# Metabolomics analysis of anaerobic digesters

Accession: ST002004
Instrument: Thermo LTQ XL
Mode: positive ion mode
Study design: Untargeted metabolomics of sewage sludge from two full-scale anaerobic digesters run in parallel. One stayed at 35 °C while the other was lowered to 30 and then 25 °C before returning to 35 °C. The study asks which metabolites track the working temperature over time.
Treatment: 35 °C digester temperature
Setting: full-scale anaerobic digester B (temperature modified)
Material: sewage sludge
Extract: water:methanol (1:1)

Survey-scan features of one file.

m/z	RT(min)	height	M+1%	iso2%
567.328	7.08	9.6e3	-	-
123.091	7.10	2.6e5	-	-
130.159	7.10	2.3e5	-	-
334.295	7.10	1.4e5	14	-
321.152	7.10	2.9e4	-	-
172.206	7.10	1.2e4	-	-
613.339	7.10	9.8e3	-	-
64.015	7.11	2.1e5	-	-
608.384	7.11	7.0e4	29	-
136.940	7.11	1.8e4	-	-
479.276	7.11	1.4e4	-	-
325.071	7.11	9.8e3	-	-
334.274	7.13	2.4e4	-	-
202.216	7.13	2.3e4	-	-
403.230	7.13	1.4e4	-	-
629.314	7.14	3.1e4	39	-
289.284	7.14	2.5e4	-	-
69.044	7.14	1.2e4	-	-
56.049	7.14	8.7e3	-	-
562.342	7.16	2.8e4	-	-
345.188	7.16	2.3e4	-	-
340.238	7.16	2.1e4	-	-
303.141	7.16	1.9e4	-	-
419.276	7.16	1.5e4	-	-
81.987	7.16	1.3e4	-	-
260.221	7.16	1.0e4	-	-
754.439	7.16	9.2e3	-	-
194.646	7.16	8.7e3	-	-
523.302	7.17	1.4e4	-	-
482.404	7.17	1.4e4	-	-
111.066	7.17	1.1e4	-	-
66.149	7.17	1.0e4	-	-
288.253	7.19	1.7e5	16	-
59.059	7.19	2.0e4	-	-
101.072	7.19	1.6e4	-	-
112.896	7.19	1.2e4	-	-
496.422	7.19	8.3e3	-	-
120.966	7.20	1.7e4	-	-
286.273	7.21	6.2e4	-	-
114.091	7.21	9.9e3	-	-
146.980	7.21	9.3e3	-	-
316.196	7.23	1.9e4	-	-
392.222	7.23	1.0e4	-	-
81.044	7.24	1.2e4	-	-
286.121	7.24	1.1e4	-	-
298.186	7.27	1.0e5	14	-
321.113	7.27	1.0e4	-	-
306.263	7.29	1.5e4	-	-
590.426	7.29	1.4e4	-	-
319.115	7.30	1.2e5	-	-
624.379	7.30	3.2e4	-	-
140.001	7.32	4.6e4	-	-
279.170	7.32	1.8e4	-	-
360.737	7.32	1.5e4	-	-
102.074	7.33	1.7e4	-	-
503.376	7.33	1.0e4	-	-
652.411	7.35	5.5e4	-	-
361.229	7.35	3.1e4	-	-
625.384	7.35	9.1e3	-	-
717.467	7.36	3.6e5	38	7
673.340	7.38	2.4e4	-	-
698.985	7.38	1.8e4	-	-
606.368	7.38	1.7e4	-	-
340.259	7.39	1.3e5	42	-
287.146	7.39	1.3e4	-	-
265.154	7.39	9.6e3	-	-
738.568	7.41	5.3e4	-	-
679.487	7.41	2.4e4	-	-
250.180	7.41	2.1e4	-	-
701.516	7.41	2.0e4	-	-
653.414	7.41	1.9e4	-	-
66.149	7.41	1.1e4	-	-
419.276	7.42	1.7e4	-	-
325.072	7.42	1.4e4	-	-
399.357	7.42	1.4e4	-	-
650.394	7.44	1.5e4	-	-
645.309	7.44	1.2e4	-	-
526.430	7.44	9.1e3	-	-
737.564	7.45	1.4e5	-	-
753.435	7.45	3.9e4	58	-
698.485	7.45	1.8e4	-	-
361.730	7.45	1.7e4	-	-
264.195	7.45	1.3e4	-	-
228.232	7.45	1.1e4	-	-
289.113	7.45	1.0e4	-	-
194.649	7.45	9.6e3	-	-
204.141	7.45	9.3e3	-	-
260.222	7.47	1.3e4	-	-
287.116	7.48	8.2e4	-	-
359.244	7.48	1.1e4	-	-
60.044	7.50	4.0e5	-	-
165.109	7.50	6.3e4	-	-
780.452	7.50	1.2e4	-	-
243.287	7.50	1.0e4	-	-
258.242	7.51	1.5e4	-	-
131.162	7.51	1.2e4	-	-
123.091	7.53	4.1e5	-	-
697.441	7.54	1.3e4	-	-
196.952	7.55	8.2e3	-	-
755.431	7.57	1.8e4	-	-
281.116	7.57	1.3e4	-	-
331.172	7.57	1.3e4	-	-
146.980	7.57	9.2e3	-	-
197.164	7.57	8.4e3	-	-
696.437	7.58	3.7e4	-	-
378.321	7.58	1.9e4	-	-
105.042	7.58	1.1e4	-	-
507.328	7.58	1.0e4	-	-
172.152	7.58	9.5e3	-	-
96.921	7.60	1.1e4	-	-
739.570	7.63	1.7e4	-	-
668.405	7.64	2.1e4	-	-
717.366	7.64	2.0e4	29	-
380.253	7.64	1.5e4	-	-
251.069	7.64	1.0e4	-	-
364.091	7.64	9.3e3	-	-
122.096	7.66	3.2e4	-	-
120.966	7.66	1.9e4	-	-
262.200	7.66	1.3e4	-	-
398.001	7.66	1.1e4	-	-
438.378	7.66	1.0e4	-	-
330.336	7.66	9.4e3	-	-
69.044	7.66	8.9e3	-	-
246.206	7.67	1.1e5	15	-
165.109	7.67	7.5e4	-	-
155.154	7.67	2.6e4	-	-
192.141	7.67	2.4e4	-	-
337.211	7.67	1.2e4	-	-
178.133	7.67	1.0e4	-	-
379.750	7.69	1.8e4	-	-
60.063	7.69	1.8e4	-	-
161.107	7.69	1.3e4	-	-
712.433	7.69	1.0e4	-	-
174.090	7.69	9.6e3	-	-
83.060	7.69	9.4e3	-	-
302.305	7.70	1.3e4	-	-
95.024	7.70	8.8e3	-	-
370.179	7.72	2.0e4	-	-
104.992	7.72	1.6e4	-	-
243.287	7.72	1.1e4	-	-
111.091	7.72	8.6e3	-	-
60.044	7.73	3.9e5	-	-
164.102	7.73	1.1e4	-	-
105.042	7.73	1.0e4	-	-
286.118	7.75	2.2e4	-	-
286.121	7.75	1.6e4	-	-
435.250	7.75	1.3e4	-	-
344.254	7.75	1.3e4	-	-
225.134	7.75	9.4e3	-	-
112.895	7.76	2.1e4	-	-
370.735	7.76	1.8e4	35	-
165.109	7.78	7.1e4	11	-
379.248	7.78	5.5e4	16	-
389.713	7.78	3.4e4	43	-
740.464	7.78	3.3e4	32	-
286.106	7.78	1.2e4	-	-
400.177	7.78	1.1e4	-	-
381.200	7.78	8.6e3	-	-
411.321	7.78	8.5e3	-	-
118.086	7.79	4.0e4	-	-
104.992	7.79	1.3e4	-	-
96.921	7.79	1.1e4	-	-
79.989	7.81	4.1e5	-	-
192.141	7.81	2.7e4	-	-
761.392	7.81	1.7e4	-	-
114.892	7.81	1.3e4	-	-
274.237	7.81	1.2e4	-	-
247.143	7.81	9.4e3	-	-
358.367	7.81	8.4e3	-	-
64.015	7.82	2.5e5	-	-
329.153	7.84	1.2e4	-	-
232.190	7.84	8.7e3	-	-
403.738	7.84	8.0e3	-	-
196.952	7.85	1.3e4	-	-
160.108	7.85	8.9e3	-	-
155.087	7.85	8.1e3	-	-
192.141	7.87	1.8e4	-	-
391.283	7.87	9.6e3	-	-
392.747	7.88	1.1e4	-	-
694.421	7.88	8.1e3	-	-
64.015	7.90	2.5e5	-	-
268.102	7.90	1.2e4	-	-
60.044	7.91	3.8e5	-	-
79.989	7.93	4.1e5	-	-
401.261	7.93	1.0e5	31	-
268.097	7.93	2.2e4	-	-
124.086	7.93	1.2e4	-	-
74.096	7.94	6.5e4	-	-
411.726	7.94	4.3e4	38	-
81.987	7.94	2.0e4	-	-
104.992	7.94	1.7e4	-	-
402.265	7.94	1.2e4	-	-
60.044	7.96	3.8e5	-	-
81.044	7.96	1.3e4	-	-
180.138	7.96	1.1e4	-	-
79.989	7.97	4.2e5	-	-
192.141	7.97	2.9e4	-	-
102.074	7.97	2.5e4	-	-
120.966	7.97	2.2e4	-	-
267.169	7.97	1.5e4	-	-
784.490	7.97	1.4e4	-	-
422.190	7.97	1.1e4	-	-
368.751	7.97	9.4e3	-	-
165.109	7.99	8.7e4	-	-
178.122	7.99	1.9e4	-	-
95.060	7.99	1.1e4	-	-
403.739	7.99	9.6e3	-	-
178.125	8.00	1.3e4	-	-
397.711	8.00	1.3e4	-	-
246.189	8.02	9.0e3	-	-
286.122	8.02	8.7e3	-	-
97.076	8.02	8.5e3	-	-
83.060	8.02	8.5e3	-	-
387.246	8.03	1.5e4	-	-
475.324	8.03	1.5e4	-	-
124.088	8.03	9.3e3	-	-
104.107	8.03	8.7e3	-	-
420.225	8.03	8.1e3	-	-
423.776	8.05	3.0e4	-	-
96.921	8.05	1.1e4	-	-
472.817	8.06	1.9e4	-	-
390.764	8.06	1.4e4	-	-
207.158	8.06	8.5e3	-	-
245.185	8.08	6.2e4	-	-
109.075	8.08	2.1e4	-	-
253.085	8.08	1.7e4	-	-
414.760	8.08	1.4e4	-	-
263.142	8.08	1.0e4	-	-
436.217	8.08	8.7e3	-	-
483.312	8.09	1.9e4	-	-
100.112	8.09	1.3e4	-	-
138.091	8.09	1.3e4	-	-
64.015	8.11	3.4e5	-	-
423.274	8.11	1.0e5	14	-
453.343	8.11	9.9e4	62	-
433.739	8.11	4.2e4	52	-
202.180	8.11	2.8e4	-	-
109.076	8.11	2.7e4	-	-
500.379	8.11	2.5e4	-	-
102.074	8.11	2.3e4	-	-
344.167	8.11	1.5e4	-	-
325.073	8.11	1.3e4	-	-
288.117	8.11	1.2e4	-	-
114.091	8.11	1.1e4	-	-
464.334	8.11	1.1e4	-	-
334.274	8.11	1.0e4	-	-
472.316	8.12	3.4e4	40	-
444.203	8.12	1.9e4	40	-
101.073	8.12	8.6e3	-	-
387.747	8.12	8.4e3	-	-
107.054	8.12	8.2e3	-	-
60.044	8.14	3.8e5	-	-
412.778	8.14	1.1e4	-	-
402.313	8.14	8.1e3	-	-
286.120	8.15	2.7e4	-	-
112.896	8.15	1.8e4	-	-
410.719	8.15	1.3e4	-	-
316.223	8.15	8.4e3	-	-
74.096	8.17	6.9e4	-	-
463.302	8.17	1.8e4	-	-
309.180	8.17	1.3e4	-	-
81.044	8.17	1.0e4	-	-
222.005	8.17	8.3e3	-	-
104.107	8.17	8.2e3	-	-
100.112	8.18	8.9e3	-	-
454.346	8.20	1.5e4	-	-
424.327	8.20	9.3e3	-	-
165.109	8.21	9.2e4	-	-
434.790	8.21	1.2e4	-	-
104.992	8.23	2.1e4	-	-
400.253	8.23	1.2e4	-	-
445.287	8.24	1.0e5	43	-
455.752	8.24	5.5e4	49	-
409.259	8.24	3.6e4	36	-
326.066	8.24	1.2e4	-	-
83.060	8.26	9.3e3	-	-
165.109	8.27	1.0e5	9	-
466.217	8.27	1.8e4	-	-
243.287	8.27	1.1e4	-	-
325.072	8.27	1.1e4	-	-
60.044	8.29	4.0e5	-	-
117.113	8.29	5.5e4	-	-
419.724	8.29	2.1e4	47	-
146.094	8.29	1.7e4	-	-
268.102	8.29	1.4e4	-	-
446.339	8.29	1.1e4	-	-
73.076	8.29	1.1e4	-	-
737.564	8.29	9.4e3	-	-
114.091	8.30	1.5e4	-	-
436.772	8.30	1.1e4	-	-
164.107	8.32	3.2e4	-	-
431.773	8.32	1.6e4	-	-
458.296	8.32	1.0e4	-	-
124.086	8.32	9.0e3	-	-
204.141	8.33	1.2e4	-	-
64.015	8.35	3.2e5	-	-
477.765	8.35	4.9e4	44	-
488.230	8.35	1.9e4	-	-
111.091	8.35	1.1e4	-	-
60.057	8.35	9.1e3	-	-
123.087	8.35	8.1e3	-	-
231.170	8.36	4.7e4	-	-
164.140	8.36	8.5e3	-	-
452.201	8.36	8.2e3	-	-
467.300	8.38	8.7e4	13	-
81.987	8.38	2.2e4	-	-
266.157	8.38	1.9e4	-	-
441.736	8.38	1.8e4	-	-
422.266	8.38	1.6e4	50	-
107.055	8.38	1.5e4	-	-
493.822	8.38	1.5e4	-	-
165.113	8.39	2.1e5	-	-
411.321	8.39	1.1e4	-	-
488.731	8.41	1.2e4	-	-
182.031	8.41	9.9e3	-	-
432.731	8.41	9.9e3	-	-
467.802	8.42	3.7e4	-	-
126.127	8.42	1.3e4	-	-
165.109	8.44	1.0e5	-	-
333.042	8.44	8.0e4	-	-
431.272	8.44	4.4e4	-	-
685.485	8.44	9.5e3	-	-
155.154	8.44	8.5e3	-	-
478.768	8.44	8.0e3	-	-
453.285	8.45	3.6e4	59	-
286.107	8.45	1.4e4	-	-
500.279	8.47	2.4e4	44	-
81.987	8.47	2.1e4	-	-
164.080	8.47	8.9e3	-	-
510.242	8.48	2.0e4	-	-
164.117	8.48	1.2e4	-	-
454.745	8.48	1.2e4	-	-
97.076	8.48	9.4e3	-	-
489.313	8.50	8.9e4	47	-
166.106	8.50	6.5e4	-	-
286.120	8.50	1.5e4	-	-
129.102	8.50	1.2e4	-	-
146.094	8.50	8.0e3	-	-
499.777	8.51	4.8e4	21	-
370.997	8.51	2.1e4	-	-
109.076	8.51	1.7e4	-	-
444.279	8.51	1.5e4	-	-
491.792	8.51	9.2e3	-	-
164.107	8.53	3.8e4	-	-
178.125	8.53	1.5e4	-	-
510.745	8.53	1.4e4	-	-
486.264	8.54	9.9e3	-	-
334.045	8.54	9.6e3	-	-
382.027	8.54	8.7e3	-	-
165.116	8.54	8.7e3	-	-
60.044	8.56	3.5e5	-	-
350.068	8.56	4.9e4	-	-
532.757	8.56	1.8e4	-	-
464.251	8.56	1.3e4	-	-
502.256	8.56	1.3e4	-	-
476.757	8.56	1.2e4	-	-
288.117	8.56	9.2e3	-	-
611.354	8.56	9.2e3	-	-
219.017	8.57	2.1e4	-	-
524.769	8.57	1.1e4	-	-
98.975	8.57	1.1e4	-	-
182.031	8.57	8.5e3	-	-
521.791	8.59	5.7e4	43	-
104.992	8.59	2.4e4	-	-
485.762	8.59	2.1e4	-	-
205.097	8.59	1.7e4	-	-
314.280	8.59	1.4e4	-	-
511.326	8.60	8.9e4	51	-
463.749	8.60	2.3e4	-	-
524.269	8.60	1.0e4	-	-
207.159	8.60	1.0e4	-	-
532.255	8.62	2.1e4	-	-
466.293	8.62	1.5e4	-	-
335.038	8.63	8.7e3	-	-
302.207	8.63	8.1e3	-	-
512.329	8.65	1.7e4	-	-
138.938	8.65	9.6e3	-	-
554.770	8.66	1.1e4	-	-
411.321	8.66	1.0e4	-	-
117.113	8.68	1.1e5	-	-
475.298	8.68	4.3e4	50	-
268.102	8.68	1.4e4	-	-
130.097	8.68	1.1e4	-	-
64.015	8.69	3.3e5	-	-
507.775	8.69	2.5e4	-	-
498.770	8.69	9.5e3	-	-
474.214	8.71	1.1e4	-	-
114.893	8.71	1.1e4	-	-
370.296	8.71	9.6e3	-	-
498.313	8.71	8.2e3	-	-
533.339	8.72	7.4e4	43	-
543.804	8.72	3.7e4	59	-
286.106	8.72	1.4e4	-	-
496.227	8.72	1.1e4	64	-
143.048	8.74	1.1e4	-	-
546.784	8.74	9.7e3	-	-
289.113	8.74	8.7e3	-	-
83.060	8.74	8.6e3	-	-
166.086	8.75	8.8e4	10	-
508.277	8.75	1.3e4	-	-
